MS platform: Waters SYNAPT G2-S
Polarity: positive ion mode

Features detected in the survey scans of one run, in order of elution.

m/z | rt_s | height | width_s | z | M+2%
111.089 | 281 | 9.2e2 | 41 | - | -
1129.410 | 281 | 8.0e2 | 36 | - | -
1132.411 | 281 | 6.2e2 | 30 | - | -
874.333 | 281 | 6.0e2 | 19 | - | -
949.362 | 281 | 5.3e2 | 22 | - | -
874.432 | 281 | 5.0e2 | 28 | - | -
873.332 | 281 | 4.5e2 | 19 | - | -
332.421 | 281 | 3.7e2 | 24 | - | -
906.344 | 283 | 1.1e3 | 17 | - | -
429.261 | 283 | 5.0e2 | 49 | - | -
731.187 | 289 | 1.5e3 | 167 | 1 | 16
149.023 | 289 | 7.7e2 | 32 | - | -
693.220 | 289 | 5.0e2 | 13 | - | -
804.719 | 289 | 3.5e2 | 55 | - | -
985.348 | 291 | 4.0e2 | 32 | - | -
613.219 | 294 | 4.0e2 | 43 | - | -
1056.367 | 294 | 3.3e2 | 19 | - | -
835.301 | 296 | 1.3e3 | 99 | - | -
149.021 | 296 | 4.8e2 | 34 | - | -
130.157 | 296 | 3.7e2 | 49 | - | -
711.261 | 298 | 7.6e2 | 73 | - | -
179.036 | 298 | 6.1e2 | 10 | - | -
819.737 | 298 | 4.6e2 | 21 | - | -
817.731 | 300 | 1.2e3 | 83 | - | -
829.731 | 300 | 4.4e2 | 21 | - | -
694.231 | 300 | 4.4e2 | 38 | - | -
551.538 | 302 | 5.1e2 | 88 | - | -
982.367 | 304 | 7.5e2 | 19 | - | -
487.530 | 304 | 6.8e2 | 15 | - | -
1056.382 | 308 | 1.6e3 | 58 | - | -
612.230 | 308 | 7.4e2 | 17 | - | -
139.913 | 309 | 6.6e2 | 26 | - | -
753.293 | 311 | 5.7e2 | 36 | - | -
242.288 | 311 | 5.6e2 | 15 | - | -
288.263 | 315 | 4.6e2 | 64 | - | -
460.507 | 315 | 3.5e2 | 34 | - | -
240.238 | 315 | 3.4e2 | 13 | - | -
818.721 | 317 | 6.9e2 | 17 | - | -
859.787 | 317 | 3.6e2 | 9 | - | -
268.309 | 321 | 1.0e3 | 45 | - | -
